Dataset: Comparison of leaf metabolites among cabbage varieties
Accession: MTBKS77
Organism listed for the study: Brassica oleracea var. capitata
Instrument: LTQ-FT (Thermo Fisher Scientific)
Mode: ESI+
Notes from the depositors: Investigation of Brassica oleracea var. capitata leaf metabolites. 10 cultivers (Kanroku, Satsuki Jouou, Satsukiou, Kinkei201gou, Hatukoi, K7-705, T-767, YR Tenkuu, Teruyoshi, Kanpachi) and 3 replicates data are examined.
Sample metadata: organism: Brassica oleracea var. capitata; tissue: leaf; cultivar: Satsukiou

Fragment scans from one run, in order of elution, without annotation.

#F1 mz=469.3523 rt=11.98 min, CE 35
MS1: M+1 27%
• 181.969 — 8
• 201.975 — 6
• 234.197 — 24
• 234.986 — 8
• 307.167 — 7
• 319.246 — 4
• 338.098 — 19
• 350.946 — 100
• 359.272 — 4
• 423.976 — 5
• 425.243 — 7
• 427.954 — 6
• 433.277 — 8
• 451.922 — 8

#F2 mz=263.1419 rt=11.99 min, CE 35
• 166.173 — 3
• 188.219 — 4
• 203.112 — 3
• 207.158 — 7
• 217.004 — 30
• 223.259 — 3
• 226.869 — 25
• 234.982 — 18
• 245.069 — 100
• 246.269 — 9

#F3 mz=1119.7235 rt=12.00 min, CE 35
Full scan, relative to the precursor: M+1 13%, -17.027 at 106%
• 1085.417 — 100
• 1091.580 — 16

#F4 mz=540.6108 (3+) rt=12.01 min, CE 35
• 191.276 — 20
• 338.233 — 21
• 411.824 — 49
• 431.944 — 21
• 482.645 — 40
• 491.238 — 57
• 494.051 — 21
• 497.817 — 26
• 509.669 — 25
• 521.754 — 26
• 522.507 — 18
• 609.613 — 31
• 679.981 — 21
• 736.298 — 100

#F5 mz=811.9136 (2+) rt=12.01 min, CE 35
• 666.605 — 11
• 680.319 — 46
• 681.131 — 14
• 722.827 — 9
• 736.356 — 12
• 737.024 — 100
• 737.977 — 6
• 788.320 — 15
• 789.023 — 8
• 1066.495 — 6
• 1164.574 — 7
• 1165.571 — 16
• 1166.602 — 6
• 1222.599 — 6

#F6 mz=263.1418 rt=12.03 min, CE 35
• 86.196 — 8
• 132.141 — 100

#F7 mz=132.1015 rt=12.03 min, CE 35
• 86.224 — 100

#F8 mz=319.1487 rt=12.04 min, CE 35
• 132.160 — 100
• 188.073 — 6
• 273.126 — 4

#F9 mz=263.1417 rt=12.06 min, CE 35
• 86.134 — 8
• 132.127 — 100

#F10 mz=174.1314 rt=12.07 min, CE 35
• 101.130 — 5
• 114.083 — 56
• 118.021 — 8
• 121.108 — 5
• 128.147 — 55
• 130.134 — 100
• 132.170 — 47
• 133.159 — 22
• 138.097 — 6
• 139.037 — 10
• 142.110 — 18
• 153.147 — 14
• 157.207 — 82
• 165.074 — 10

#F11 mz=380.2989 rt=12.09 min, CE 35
• 249.069 — 17
• 311.969 — 100

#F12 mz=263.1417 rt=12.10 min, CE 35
• 86.206 — 8
• 132.162 — 100

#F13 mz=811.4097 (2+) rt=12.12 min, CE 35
• 666.128 — 11
• 680.147 — 43
• 680.828 — 14
• 722.750 — 14
• 736.669 — 100
• 737.460 — 30
• 788.258 — 19
• 789.042 — 7
• 793.094 — 5
• 793.962 — 6
• 1066.515 — 6
• 1164.557 — 10
• 1165.577 — 14
• 1222.563 — 7

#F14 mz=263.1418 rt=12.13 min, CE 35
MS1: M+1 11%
• 86.149 — 9
• 132.102 — 100

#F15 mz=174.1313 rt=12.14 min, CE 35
• 59.064 — 9
• 84.116 — 10
• 85.984 — 4
• 102.029 — 14
• 118.144 — 5
• 129.143 — 6
• 132.163 — 10
• 132.916 — 7
• 145.095 — 6
• 146.159 — 17
• 156.115 — 100
• 158.140 — 5

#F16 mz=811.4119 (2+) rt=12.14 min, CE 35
• 666.162 — 15
• 680.215 — 58
• 722.711 — 11
• 736.651 — 100
• 737.462 — 25
• 787.798 — 10
• 788.526 — 15
• 793.104 — 6
• 794.106 — 7
• 801.821 — 7
• 1065.451 — 7
• 1164.516 — 17
• 1165.560 — 12
• 1221.566 — 7

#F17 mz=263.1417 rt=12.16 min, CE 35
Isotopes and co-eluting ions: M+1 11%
• 86.136 — 9
• 132.094 — 100

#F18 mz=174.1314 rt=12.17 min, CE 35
• 99.985 — 5
• 114.147 — 33
• 118.115 — 8
• 128.172 — 30
• 130.079 — 53
• 131.146 — 5
• 132.120 — 16
• 146.107 — 12
• 156.118 — 100

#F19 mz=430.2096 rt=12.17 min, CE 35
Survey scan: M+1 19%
• 137.135 — 15
• 249.228 — 9
• 299.049 — 100
• 330.110 — 4
• 412.062 — 17
• 413.080 — 3

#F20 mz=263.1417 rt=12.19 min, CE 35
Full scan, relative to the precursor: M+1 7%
• 86.222 — 9
• 132.116 — 100

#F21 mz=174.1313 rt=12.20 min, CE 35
• 112.148 — 8
• 118.037 — 12
• 128.055 — 34
• 129.078 — 6
• 130.063 — 100
• 131.918 — 25
• 133.019 — 9
• 139.070 — 4
• 141.985 — 13
• 154.172 — 3
• 156.036 — 92
• 157.116 — 52

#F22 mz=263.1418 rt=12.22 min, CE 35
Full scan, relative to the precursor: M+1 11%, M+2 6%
• 86.167 — 9
• 132.135 — 100

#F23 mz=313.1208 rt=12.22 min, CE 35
• 182.147 — 100

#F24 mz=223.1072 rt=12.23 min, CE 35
• 177.106 — 35
• 187.069 — 5
• 195.051 — 24
• 205.156 — 20
• 207.033 — 100
• 209.036 — 7

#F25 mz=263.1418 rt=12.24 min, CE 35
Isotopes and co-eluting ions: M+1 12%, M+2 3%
• 86.238 — 9
• 132.107 — 100

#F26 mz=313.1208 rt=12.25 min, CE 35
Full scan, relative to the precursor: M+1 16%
• 182.099 — 100

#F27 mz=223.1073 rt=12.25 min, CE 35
• 153.151 — 7
• 159.205 — 6
• 163.009 — 4
• 167.203 — 5
• 177.070 — 38
• 179.104 — 6
• 180.989 — 5
• 181.963 — 5
• 187.093 — 5
• 195.024 — 28
• 205.158 — 17
• 207.176 — 100
• 209.109 — 11
• 213.130 — 6

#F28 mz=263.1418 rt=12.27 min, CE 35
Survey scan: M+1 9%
• 86.241 — 8
• 132.123 — 100

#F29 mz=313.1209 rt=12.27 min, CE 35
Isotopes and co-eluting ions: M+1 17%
• 182.076 — 100

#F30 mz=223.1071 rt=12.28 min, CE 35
• 149.149 — 3
• 165.093 — 4
• 177.085 — 25
• 179.125 — 7
• 195.097 — 34
• 197.004 — 4
• 205.127 — 22
• 207.055 — 100
• 208.030 — 4
• 209.070 — 10

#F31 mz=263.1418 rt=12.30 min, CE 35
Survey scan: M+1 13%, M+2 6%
• 86.271 — 8
• 132.145 — 100

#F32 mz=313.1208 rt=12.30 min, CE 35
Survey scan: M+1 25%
• 182.086 — 100

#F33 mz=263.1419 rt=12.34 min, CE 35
• 86.187 — 8
• 132.156 — 100

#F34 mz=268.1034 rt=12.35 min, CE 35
• 136.133 — 100

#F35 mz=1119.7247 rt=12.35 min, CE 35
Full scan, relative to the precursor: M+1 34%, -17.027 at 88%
• 891.560 — 57
• 1060.575 — 16
• 1088.108 — 100
• 1101.099 — 61

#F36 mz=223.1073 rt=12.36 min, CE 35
• 137.980 — 3
• 147.154 — 5
• 149.149 — 4
• 153.166 — 8
• 158.892 — 9
• 177.207 — 34
• 179.197 — 13
• 186.998 — 5
• 188.014 — 4
• 195.002 — 42
• 197.146 — 3
• 205.198 — 18
• 207.004 — 100
• 209.024 — 5

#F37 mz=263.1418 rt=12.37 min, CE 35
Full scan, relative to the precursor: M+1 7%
• 132.121 — 100
• 217.135 — 3

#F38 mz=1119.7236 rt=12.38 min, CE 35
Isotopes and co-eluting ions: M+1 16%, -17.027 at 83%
• 760.167 — 100

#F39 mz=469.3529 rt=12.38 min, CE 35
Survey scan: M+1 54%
• 235.242 — 29
• 283.227 — 21
• 338.008 — 100
• 340.013 — 42
• 351.222 — 36
• 355.682 — 61
• 379.318 — 32
• 407.024 — 27
• 420.978 — 22
• 424.078 — 22
• 451.049 — 63
• 452.174 — 37
• 459.951 — 19
• 461.396 — 20

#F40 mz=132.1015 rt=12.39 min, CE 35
• 61.107 — 5
• 86.147 — 100

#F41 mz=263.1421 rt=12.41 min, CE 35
• 132.113 — 100
• 217.096 — 9
• 244.959 — 9

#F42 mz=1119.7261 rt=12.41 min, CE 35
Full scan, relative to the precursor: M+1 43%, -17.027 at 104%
• 1101.094 — 100

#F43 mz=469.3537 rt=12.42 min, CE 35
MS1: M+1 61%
• 237.062 — 55
• 242.052 — 48
• 266.048 — 60
• 338.165 — 90
• 351.274 — 54
• 369.099 — 62
• 371.187 — 41
• 403.416 — 25
• 411.179 — 43
• 423.146 — 48
• 427.718 — 40
• 432.818 — 36
• 451.010 — 100
• 460.397 — 64

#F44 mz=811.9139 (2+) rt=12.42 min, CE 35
• 666.300 — 10
• 680.238 — 33
• 681.045 — 14
• 722.899 — 11
• 723.555 — 5
• 736.982 — 100
• 737.913 — 8
• 788.550 — 17
• 794.000 — 7
• 1066.508 — 7
• 1164.526 — 6
• 1165.569 — 14
• 1166.601 — 5
• 1222.579 — 7

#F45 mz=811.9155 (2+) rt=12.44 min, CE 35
• 666.633 — 9
• 680.277 — 39
• 681.052 — 15
• 722.853 — 9
• 723.584 — 5
• 736.953 — 100
• 737.978 — 6
• 788.535 — 17
• 793.600 — 8
• 1066.532 — 6
• 1164.547 — 6
• 1165.536 — 15
• 1166.606 — 5
• 1222.521 — 6

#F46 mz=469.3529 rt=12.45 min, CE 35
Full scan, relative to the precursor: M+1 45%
• 277.300 — 19
• 323.285 — 18
• 325.088 — 24
• 332.915 — 22
• 338.279 — 42
• 351.160 — 100
• 369.238 — 28
• 379.020 — 18
• 397.664 — 19
• 403.223 — 52
• 423.002 — 30
• 437.706 — 20
• 447.710 — 35
• 455.732 — 29

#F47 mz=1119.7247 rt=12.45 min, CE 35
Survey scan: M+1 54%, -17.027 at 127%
• 838.666 — 100
• 1055.564 — 72
• 1073.806 — 36

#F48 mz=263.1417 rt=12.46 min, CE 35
• 132.133 — 100
• 217.043 — 5
• 245.038 — 7

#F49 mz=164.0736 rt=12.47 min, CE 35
• 147.074 — 100

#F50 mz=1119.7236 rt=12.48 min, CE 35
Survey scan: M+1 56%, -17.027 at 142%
• 655.625 — 100
• 1000.804 — 74

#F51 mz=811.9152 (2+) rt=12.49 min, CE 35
• 666.396 — 11
• 680.202 — 28
• 680.988 — 20
• 722.837 — 8
• 723.601 — 8
• 736.993 — 100
• 737.862 — 9
• 788.340 — 9
• 788.964 — 11
• 793.680 — 8
• 802.269 — 5
• 1066.487 — 6
• 1165.585 — 14
• 1166.596 — 7

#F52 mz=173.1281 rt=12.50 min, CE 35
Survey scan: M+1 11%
• 127.035 — 6
• 132.153 — 100
• 149.830 — 6

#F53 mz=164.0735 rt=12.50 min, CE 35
• 147.067 — 100

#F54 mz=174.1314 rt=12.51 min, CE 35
• 112.941 — 3
• 128.047 — 56
• 131.075 — 22
• 133.097 — 40
• 142.157 — 11
• 151.007 — 3
• 155.111 — 11
• 156.082 — 98
• 157.138 — 100
• 159.935 — 6
• 162.180 — 5
• 165.162 — 15

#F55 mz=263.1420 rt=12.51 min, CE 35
• 132.082 — 100

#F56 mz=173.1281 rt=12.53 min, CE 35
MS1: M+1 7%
• 130.149 — 4
• 131.100 — 6
• 132.025 — 54
• 145.114 — 6
• 150.112 — 6
• 155.110 — 22
• 156.113 — 100

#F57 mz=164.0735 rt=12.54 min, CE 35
• 147.085 — 100

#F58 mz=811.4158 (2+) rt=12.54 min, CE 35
• 666.102 — 13
• 680.091 — 46
• 680.910 — 15
• 722.648 — 13
• 736.581 — 100
• 737.465 — 21
• 788.202 — 20
• 789.008 — 5
• 793.239 — 9
• 801.775 — 7
• 1065.558 — 6
• 1164.595 — 14
• 1165.540 — 12
• 1166.660 — 6

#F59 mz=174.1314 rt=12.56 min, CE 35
• 111.091 — 3
• 114.129 — 70
• 115.134 — 4
• 128.094 — 45
• 132.040 — 51
• 133.034 — 22
• 138.003 — 4
• 146.148 — 17
• 147.050 — 4
• 156.156 — 100
• 157.174 — 74
• 163.012 — 4
• 165.194 — 4

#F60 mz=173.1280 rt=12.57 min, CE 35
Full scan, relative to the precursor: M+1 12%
• 130.169 — 3
• 131.961 — 57
• 145.075 — 4
• 150.110 — 3
• 155.097 — 17
• 156.140 — 100

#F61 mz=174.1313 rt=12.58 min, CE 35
• 107.083 — 3
• 109.966 — 4
• 111.113 — 5
• 114.150 — 49
• 132.110 — 48
• 142.070 — 26
• 151.114 — 5
• 153.877 — 24
• 156.056 — 100
• 157.199 — 79

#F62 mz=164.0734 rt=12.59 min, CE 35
• 147.092 — 100

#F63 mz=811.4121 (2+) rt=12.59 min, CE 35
• 666.088 — 13
• 680.122 — 70
• 681.055 — 13
• 722.756 — 14
• 736.335 — 54
• 737.005 — 100
• 788.227 — 25
• 789.028 — 7
• 794.039 — 11
• 1066.528 — 8
• 1164.531 — 17
• 1165.629 — 16
• 1221.556 — 7
• 1222.602 — 8

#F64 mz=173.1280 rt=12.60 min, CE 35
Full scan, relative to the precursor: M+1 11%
• 131.037 — 3
• 132.026 — 63
• 156.186 — 100

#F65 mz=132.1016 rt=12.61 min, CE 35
• 86.120 — 100

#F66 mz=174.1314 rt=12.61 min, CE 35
• 86.050 — 3
• 113.129 — 4
• 118.152 — 32
• 128.158 — 39
• 132.121 — 66
• 133.040 — 35
• 142.019 — 8
• 151.178 — 20
• 155.151 — 3
• 156.070 — 100
• 159.178 — 4

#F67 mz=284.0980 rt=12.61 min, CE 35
• 152.076 — 100

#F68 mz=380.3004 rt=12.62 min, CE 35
• 249.012 — 9
• 311.919 — 100

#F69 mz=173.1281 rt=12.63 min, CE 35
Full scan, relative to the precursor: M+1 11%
• 132.056 — 73
• 156.136 — 100

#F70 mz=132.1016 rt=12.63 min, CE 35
• 86.158 — 100

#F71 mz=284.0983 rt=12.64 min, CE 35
• 152.092 — 100

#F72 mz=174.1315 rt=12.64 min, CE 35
• 132.127 — 57
• 133.011 — 34
• 142.106 — 8
• 146.145 — 25
• 151.138 — 3
• 154.178 — 6
• 156.126 — 100
• 157.176 — 54
• 159.172 — 4
• 163.020 — 4

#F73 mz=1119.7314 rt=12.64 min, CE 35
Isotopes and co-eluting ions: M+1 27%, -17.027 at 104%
• 386.755 — 70
• 1073.557 — 100

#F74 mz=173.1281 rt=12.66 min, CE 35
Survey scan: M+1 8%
• 117.108 — 3
• 132.033 — 56
• 150.013 — 4
• 155.082 — 16
• 156.073 — 100

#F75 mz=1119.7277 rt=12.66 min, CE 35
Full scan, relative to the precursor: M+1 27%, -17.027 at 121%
• 877.368 — 21
• 962.844 — 58
• 1000.152 — 100

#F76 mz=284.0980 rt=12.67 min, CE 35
• 152.121 — 100

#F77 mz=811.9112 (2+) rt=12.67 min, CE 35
• 666.294 — 11
• 680.276 — 55
• 681.037 — 24
• 722.800 — 13
• 728.062 — 8
• 736.800 — 100
• 737.534 — 66
• 788.592 — 29
• 794.043 — 9
• 802.168 — 8
• 1066.490 — 8
• 1164.559 — 8
• 1165.544 — 19
• 1166.586 — 9

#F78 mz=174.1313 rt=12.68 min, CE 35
• 104.084 — 4
• 113.137 — 5
• 130.970 — 4
• 132.024 — 41
• 133.086 — 29
• 138.180 — 5
• 142.182 — 12
• 145.176 — 4
• 152.852 — 3
• 154.108 — 16
• 156.016 — 100
• 157.138 — 91
• 162.830 — 13

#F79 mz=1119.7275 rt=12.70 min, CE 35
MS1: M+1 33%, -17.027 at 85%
• 736.284 — 71
• 1029.082 — 100

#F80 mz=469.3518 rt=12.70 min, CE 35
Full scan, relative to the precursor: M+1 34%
• 195.200 — 11
• 249.297 — 47
• 267.096 — 20
• 291.940 — 13
• 334.972 — 30
• 336.161 — 12
• 347.965 — 16
• 351.271 — 15
• 363.994 — 17
• 371.226 — 12
• 422.770 — 100
• 423.998 — 15
• 440.794 — 18
• 451.093 — 94

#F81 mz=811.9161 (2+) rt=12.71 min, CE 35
• 666.580 — 16
• 680.265 — 48
• 681.039 — 19
• 722.907 — 13
• 736.818 — 100
• 737.512 — 51
• 788.318 — 16
• 789.031 — 12
• 793.663 — 9
• 802.171 — 8
• 1066.457 — 9
• 1164.559 — 8
• 1165.566 — 22
• 1222.562 — 10

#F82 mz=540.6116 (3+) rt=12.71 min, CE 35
• 332.264 — 13
• 334.097 — 12
• 335.865 — 15
• 398.307 — 27
• 411.024 — 28
• 412.410 — 18
• 441.302 — 26
• 443.530 — 44
• 476.612 — 18
• 512.134 — 14
• 522.974 — 13
• 736.397 — 100
• 737.448 — 10
• 1222.018 — 14

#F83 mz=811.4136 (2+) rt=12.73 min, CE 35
• 666.174 — 15
• 680.144 — 52
• 680.901 — 11
• 722.730 — 12
• 736.641 — 100
• 737.454 — 25
• 788.232 — 18
• 788.934 — 6
• 793.730 — 10
• 801.906 — 7
• 1065.515 — 6
• 1164.509 — 14
• 1165.635 — 16
• 1222.513 — 9

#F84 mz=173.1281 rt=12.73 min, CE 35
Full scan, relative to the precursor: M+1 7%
• 127.064 — 4
• 132.144 — 54
• 145.115 — 5
• 155.177 — 22
• 156.053 — 100

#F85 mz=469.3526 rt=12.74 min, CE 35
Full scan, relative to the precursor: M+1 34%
• 202.032 — 6
• 222.742 — 12
• 263.239 — 11
• 292.965 — 11
• 320.183 — 12
• 339.128 — 8
• 340.100 — 6
• 351.347 — 11
• 374.855 — 14
• 379.221 — 25
• 425.019 — 9
• 427.873 — 22
• 450.984 — 100
• 460.347 — 34

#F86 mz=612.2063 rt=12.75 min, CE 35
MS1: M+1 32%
• 195.096 — 14
• 367.330 — 9
• 397.276 — 33
• 398.271 — 62
• 399.263 — 86
• 400.291 — 9
• 437.188 — 8
• 438.282 — 11
• 448.277 — 20
• 449.310 — 64
• 450.289 — 100
• 451.348 — 13
• 579.330 — 42
• 580.357 — 11

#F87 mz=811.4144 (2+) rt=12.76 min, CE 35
• 666.122 — 21
• 679.827 — 38
• 680.509 — 49
• 722.677 — 19
• 736.285 — 82
• 737.062 — 100
• 788.181 — 27
• 793.299 — 13
• 794.229 — 8
• 1065.502 — 11
• 1066.472 — 8
• 1164.533 — 26
• 1165.593 — 17
• 1221.672 — 10

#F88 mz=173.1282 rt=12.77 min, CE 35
• 130.163 — 3
• 132.072 — 49
• 145.149 — 4
• 155.089 — 17
• 156.103 — 100

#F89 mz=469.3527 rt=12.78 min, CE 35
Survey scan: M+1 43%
• 235.239 — 9
• 288.068 — 20
• 307.218 — 71
• 340.223 — 10
• 379.172 — 25
• 388.845 — 19
• 404.060 — 16
• 411.841 — 8
• 422.835 — 9
• 433.252 — 9
• 450.889 — 100
• 453.768 — 10
• 457.228 — 8
• 460.135 — 25

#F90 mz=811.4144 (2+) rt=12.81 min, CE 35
• 666.071 — 12
• 679.807 — 21
• 680.536 — 37
• 722.678 — 14
• 736.655 — 100
• 737.475 — 23
• 787.922 — 11
• 788.656 — 12
• 793.528 — 10
• 1065.534 — 7
• 1164.571 — 14
• 1165.592 — 11
• 1221.477 — 6
• 1222.614 — 8

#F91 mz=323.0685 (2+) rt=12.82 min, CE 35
• 130.089 — 89
• 258.647 — 58
• 285.618 — 54
• 291.653 — 57
• 314.688 — 80
• 338.937 — 4
• 387.022 — 100
• 388.121 — 9
• 396.100 — 13
• 441.068 — 16
• 498.237 — 5
• 516.084 — 82
• 517.115 — 9
• 570.148 — 16
